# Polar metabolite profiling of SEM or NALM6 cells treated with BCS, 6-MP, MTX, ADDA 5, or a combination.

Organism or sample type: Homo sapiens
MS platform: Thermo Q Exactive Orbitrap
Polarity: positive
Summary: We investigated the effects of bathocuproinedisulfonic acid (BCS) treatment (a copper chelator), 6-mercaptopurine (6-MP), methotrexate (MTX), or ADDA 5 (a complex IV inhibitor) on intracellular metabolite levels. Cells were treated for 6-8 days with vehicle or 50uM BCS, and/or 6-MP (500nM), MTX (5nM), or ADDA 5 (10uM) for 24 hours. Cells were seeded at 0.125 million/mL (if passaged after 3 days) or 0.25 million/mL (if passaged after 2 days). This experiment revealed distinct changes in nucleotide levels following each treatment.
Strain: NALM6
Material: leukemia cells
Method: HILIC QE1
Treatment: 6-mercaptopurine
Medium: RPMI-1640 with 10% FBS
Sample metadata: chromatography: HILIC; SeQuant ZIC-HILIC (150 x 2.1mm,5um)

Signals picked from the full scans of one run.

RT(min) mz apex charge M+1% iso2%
6.44 153.065 1.3e6 - - -
6.44 213.086 9.3e5 1 15 -
6.44 123.055 8.7e5 - - -
6.44 287.087 8.6e5 - - -
6.44 195.076 8.3e5 - - -
6.44 184.060 7.6e5 - - -
6.44 137.071 7.6e5 - - -
6.49 329.061 3.3e6 1 14 -
6.49 166.097 2.9e6 1 11 -
6.49 118.086 2.7e6 - - -
6.49 322.076 1.4e6 1 13 -
6.49 234.097 1.4e6 1 13 -
6.49 351.043 1.0e6 1 17 -
6.49 292.102 9.2e5 - - -
6.52 166.053 3.9e6 1 6 -
6.52 172.067 1.4e6 - - -
6.54 99.079 2.7e6 - - -
6.60 278.086 1.5e6 1 15 -
6.70 203.066 3.3e7 1 8 1
6.73 185.055 1.7e7 1 7 1
6.73 167.045 8.3e6 1 7 -
6.73 192.050 7.9e6 1 7 -
6.73 137.034 5.8e6 1 6 -
6.73 121.039 9.6e5 - - -
6.73 162.076 9.4e5 - - -
6.76 155.045 3.6e6 1 6 -
6.76 247.057 1.6e6 - - -
6.76 323.012 1.3e6 1 8 -
6.76 248.076 1.2e6 1 12 -
6.81 173.055 9.6e5 - - -
6.81 187.071 8.9e5 - - -
6.81 122.081 7.8e5 - - -
6.84 216.086 1.9e6 1 10 8
6.86 217.081 1.4e6 1 10 -
6.97 359.071 7.9e5 1 15 -
7.00 124.082 1.3e6 - - -
7.03 99.079 2.8e6 - - -
7.05 124.083 2.1e6 - - -
7.13 253.104 1.1e6 - - -
7.13 304.066 8.9e5 - - -
7.16 125.084 1.7e6 - - -
7.19 125.090 1.1e7 - - -
7.32 165.087 5.7e6 - - -
7.32 219.097 4.1e6 1 9 -
7.32 132.076 3.0e6 - - -
7.35 201.086 1.0e6 1 10 -
7.43 132.065 2.2e7 - - -
7.43 120.065 6.3e6 - - -
7.43 441.162 4.1e6 1 20 4
7.45 132.076 3.2e7 - - -
7.45 125.084 2.2e6 - - -
7.51 233.076 5.8e6 1 9 -
7.51 215.066 1.8e6 1 9 -
7.51 715.062 1.1e6 - - -
7.51 711.068 1.0e6 - - -
7.56 258.109 1.1e8 1 9 1
7.56 132.076 6.9e7 1 5 1
7.56 132.065 2.8e7 1 6 1
7.56 125.076 1.7e6 - - -
7.56 204.069 1.4e6 - - -
7.56 713.065 1.2e6 - - -
7.56 184.073 1.2e6 - - -
7.56 86.060 1.1e6 - - -
7.56 133.073 7.6e5 - - -
7.62 124.082 1.6e6 - - -
7.64 185.055 4.6e6 1 8 -
7.64 125.084 2.1e6 - - -
7.64 167.045 1.4e6 1 9 -
7.67 203.066 1.9e7 - - -
7.67 90.055 2.9e6 - - -
7.67 114.066 1.0e6 - - -
7.67 111.091 7.8e5 - - -
7.70 118.086 3.6e6 1 5 -
7.70 99.079 2.6e6 - - -
7.75 345.056 2.3e6 1 13 4
7.75 170.057 1.3e6 - - -
7.78 130.049 5.6e6 - - -
7.86 147.076 5.0e7 - - -
7.86 253.104 1.1e6 - - -
7.86 348.070 8.5e5 - - -
7.88 99.079 2.6e6 - - -
7.88 146.092 1.7e6 - - -
7.88 124.082 1.1e6 - - -
7.94 664.115 6.5e6 1 25 6
7.94 104.107 4.8e6 - - -
7.94 123.055 2.1e6 1 7 -
7.96 84.044 3.7e6 - - -
7.96 125.084 2.1e6 - - -
8.10 147.076 1.3e8 1 6 1
8.10 130.050 6.6e7 1 6 1
8.10 126.022 1.4e7 - - -
8.10 249.107 7.1e6 1 9 -
8.10 101.071 1.9e6 - - -
8.10 247.092 1.7e6 - - -
8.10 231.097 1.3e6 1 11 -
8.10 148.073 1.0e6 - - -
8.13 171.076 3.5e6 1 8 -
8.13 144.982 8.4e5 - - -
8.18 268.102 3.9e6 1 10 -
8.18 333.085 2.2e6 1 14 -
8.18 218.065 2.0e6 - - -
8.18 202.070 1.3e6 - - -
8.18 250.092 1.3e6 1 10 -
8.18 351.055 1.1e6 - - -
8.21 233.076 3.4e6 1 9 -
8.21 361.056 1.3e6 1 18 -
8.23 124.087 4.3e8 1 0 -
8.23 125.090 2.8e7 - - -
8.23 98.071 1.5e7 - - -
8.23 99.079 5.9e6 1 5 -
8.23 104.107 5.7e6 - - -
8.23 125.084 4.4e6 - - -
8.23 85.039 4.2e6 - - -
8.23 179.092 2.4e6 1 6 -
8.23 111.066 1.8e6 - - -
8.23 72.068 1.7e6 - - -
8.23 123.079 1.4e6 - - -
8.23 196.119 1.2e6 - - -
8.23 112.050 1.1e6 - - -
8.23 141.018 8.3e5 - - -
8.26 263.087 1.9e7 1 8 1
8.26 133.060 1.7e7 1 3 -
8.26 368.082 9.0e6 1 14 -
8.26 177.039 3.6e6 1 6 7
8.26 245.076 2.0e6 1 9 -
8.26 87.055 1.3e6 - - -
8.26 329.061 1.2e6 - - -
8.26 178.108 1.0e6 - - -
8.26 116.034 9.6e5 - - -
8.26 124.093 8.3e5 - - -
8.29 132.076 1.8e6 - - -
8.29 116.070 1.2e6 - - -
8.29 203.102 7.7e5 - - -
8.34 148.060 5.9e7 - - -
8.34 133.060 8.4e6 - - -
8.34 409.108 1.4e6 - - -
8.37 84.044 6.9e6 - - -
8.37 373.037 1.7e6 1 15 -
8.37 206.065 1.2e6 - - -
8.37 168.011 8.1e5 - - -
8.37 294.081 7.6e5 - - -
8.39 169.977 2.0e6 - - -
8.42 148.054 1.8e6 - - -
8.42 149.057 9.5e5 - - -
8.45 102.055 8.8e6 1 4 -
8.45 104.107 6.2e6 1 7 -
8.45 99.079 3.2e6 - - -
8.45 148.065 1.0e6 - - -
8.47 148.060 2.2e8 1 6 1
8.47 184.073 1.5e8 1 5 1
8.47 84.044 1.0e7 1 5 -
8.47 367.139 4.4e6 1 13 -
8.47 206.055 2.3e6 - - -
8.47 154.074 2.1e6 - - -
8.47 125.084 1.9e6 - - -
8.47 241.081 1.5e6 - - -
8.47 191.066 1.2e6 - - -
8.50 216.063 2.5e6 - - -
8.50 106.050 1.7e6 - - -
8.50 83.060 1.5e6 - - -
8.50 373.037 9.3e5 - - -
8.50 154.990 8.1e5 - - -
8.53 76.039 1.2e6 - - -
8.58 84.044 4.0e6 - - -
8.58 124.083 1.3e6 - - -
8.58 184.066 1.1e6 - - -
8.64 162.076 1.1e7 1 7 -
8.64 180.086 3.5e6 1 8 -
8.64 144.065 2.3e6 1 8 -
8.64 399.144 1.7e6 1 19 -
8.64 262.050 1.4e6 - - -
8.72 88.039 8.0e5 - - -
8.74 124.082 1.0e6 - - -
8.82 505.068 3.7e7 1 19 8
8.82 508.072 6.2e6 1 17 6
8.82 134.044 4.3e6 - - -
8.82 130.050 4.0e6 - - -
8.82 527.050 1.4e6 1 20 9
8.82 419.081 1.2e6 1 19 -
8.82 306.074 1.1e6 1 11 -
8.82 397.069 9.2e5 - - -
8.82 198.076 8.5e5 - - -
8.85 477.080 2.3e7 1 19 3
8.85 196.060 4.9e6 1 10 -
8.85 459.069 4.9e6 1 20 -
8.85 321.092 3.1e6 1 14 4
8.85 162.055 2.6e6 - - -
8.85 293.097 2.4e6 - - -
8.85 214.070 1.8e6 - - -
8.85 275.087 1.8e6 1 11 -
8.85 180.065 1.8e6 1 11 -
8.85 415.080 1.6e6 1 22 -
8.85 329.061 1.2e6 1 17 -
8.85 433.090 1.2e6 1 21 -
8.85 234.097 9.7e5 1 9 -
8.85 413.064 8.2e5 1 20 -
8.91 98.071 6.6e6 - - -
8.91 125.084 1.5e6 - - -
8.93 83.060 1.2e6 1 5 -
8.93 124.083 8.6e5 - - -
8.96 216.086 5.3e6 1 10 -
8.99 250.091 4.0e6 - - -
9.04 166.071 1.1e8 1 6 1
9.07 124.087 1.1e8 - - -
9.07 120.065 3.4e6 1 5 -
9.07 320.108 2.5e6 1 12 -
9.07 166.063 8.5e5 - - -
9.07 128.034 7.7e5 - - -
9.09 165.087 2.3e6 1 6 -
9.09 138.055 1.0e6 - - -
9.09 166.065 8.3e5 - - -
9.15 120.065 2.7e6 1 6 3
9.15 166.065 8.7e5 - - -
9.20 608.088 2.7e6 - - -
9.25 125.090 5.0e6 - - -
9.28 166.071 5.8e7 - - -
9.28 402.087 1.6e6 1 14 -
9.28 204.086 1.2e6 - - -
9.28 186.076 7.6e5 1 9 -
9.31 112.039 1.8e6 1 6 -
9.31 210.060 1.8e6 1 8 -
9.31 350.071 1.6e6 1 11 -
9.31 192.050 1.2e6 1 8 7
9.31 258.060 8.5e5 1 17 -
9.36 216.086 3.4e6 - - -
9.36 278.086 3.0e6 1 9 -
9.36 102.055 2.4e6 - - -
9.36 296.097 1.2e6 1 10 -
9.36 277.102 1.1e6 - - -
9.36 231.097 1.1e6 1 13 -
9.36 322.076 8.4e5 1 9 -
9.39 124.087 1.0e8 - - -
9.39 191.066 1.1e6 1 10 -
9.44 204.050 1.3e6 1 7 -
9.80 125.090 6.7e6 - - -
9.80 278.086 1.9e6 1 10 -
9.80 277.102 9.7e5 1 7 -
9.91 347.071 1.8e6 1 13 3
9.93 98.071 3.4e6 - - -
9.93 216.086 1.7e6 1 10 -
9.93 100.063 1.5e6 - - -
10.07 340.087 4.1e6 1 11 4
10.18 125.084 1.1e6 - - -
10.20 124.087 1.1e8 - - -
10.20 508.002 4.7e6 1 10 3
10.20 210.060 3.9e6 1 6 -
10.20 405.009 3.0e6 1 10 3
10.20 584.088 1.7e6 1 17 4
10.20 422.035 9.4e5 1 12 -
10.23 570.998 8.9e5 1 25 -
10.34 98.071 5.4e6 - - -
10.36 136.061 2.1e6 1 5 -
10.36 529.969 1.0e6 - - -
10.36 348.070 8.8e5 - - -
10.45 100.063 1.2e6 - - -
10.69 124.087 1.1e8 - - -
10.69 83.060 7.7e5 1 6 -
10.80 136.061 1.4e6 - - -
10.91 236.123 8.0e5 1 10 -
10.93 364.098 2.6e6 1 13 -
10.96 125.090 7.5e6 - - -
10.96 99.079 2.3e6 1 4 -
10.96 164.066 1.3e6 1 4 14
10.96 125.084 1.2e6 - - -
10.96 100.063 1.2e6 - - -
11.04 123.040 8.5e5 - - -
11.10 98.071 4.2e6 - - -
11.10 307.076 7.8e5 1 10 -
11.20 98.071 4.3e6 - - -
11.29 162.076 4.3e6 - - -
11.37 124.087 1.1e8 - - -
11.37 125.084 1.1e6 - - -
11.42 364.098 2.7e6 1 13 -
11.53 484.975 6.6e6 1 11 3
11.53 180.086 5.9e6 1 7 -
11.53 502.001 3.6e6 1 10 3
11.53 547.971 2.2e6 1 23 15
11.53 506.943 2.1e6 1 26 14
11.56 136.061 1.4e6 - - -
11.58 363.066 9.1e5 1 13 -
11.75 125.090 2.7e6 - - -
11.86 483.991 2.5e6 1 9 3
11.94 380.042 8.7e5 1 11 -
12.13 136.061 1.2e6 - - -
12.21 118.086 4.1e6 - - -
12.21 139.123 1.2e6 - - -
12.29 124.087 6.8e7 1 0 -
12.29 125.090 4.3e6 - - -
12.40 99.079 1.3e6 - - -
12.51 363.055 1.6e6 - - -
12.56 184.108 1.4e6 - - -
12.56 385.037 8.3e5 - - -
12.67 125.090 3.1e6 - - -
12.75 381.026 1.1e6 1 11 5
13.05 98.071 2.5e6 - - -
13.08 100.063 8.8e5 - - -
13.38 665.127 1.8e6 1 23 7
13.41 322.076 1.4e7 1 12 2
13.41 344.058 9.1e6 1 12 2
13.41 304.065 1.7e6 1 12 -
13.41 367.134 1.6e6 1 17 -
13.41 360.032 1.5e6 - - -
13.43 124.087 6.4e7 1 0 -
13.43 125.090 3.9e6 - - -
13.43 98.071 2.5e6 - - -
13.49 155.127 2.0e6 - - -
13.49 137.103 1.2e6 - - -
13.49 147.112 9.7e5 1 7 -
13.51 113.107 7.9e5 - - -
13.95 125.090 4.1e6 1 2 -
13.98 175.119 4.1e7 - - -
14.08 176.122 2.8e6 1 6 -
14.11 185.127 1.2e7 - - -
14.52 125.090 3.0e6 - - -
14.71 99.079 1.1e6 - - -
14.96 101.071 4.1e6 - - -
14.98 124.087 4.4e7 - - -
14.98 98.071 1.6e6 - - -
14.98 99.079 9.5e5 - - -
15.28 98.071 1.3e6 1 5 -
15.75 98.071 1.1e6 - - -
15.75 99.079 7.7e5 - - -
15.77 158.154 1.6e6 - - -
16.02 124.087 1.5e7 - - -
16.65 98.071 7.6e5 - - -
16.84 158.154 1.7e6 - - -
16.86 163.071 2.7e6 1 6 2
17.08 124.087 1.1e7 - - -
17.16 165.087 5.8e6 - - -
17.16 158.154 1.7e6 - - -
17.25 124.087 4.8e6 - - -
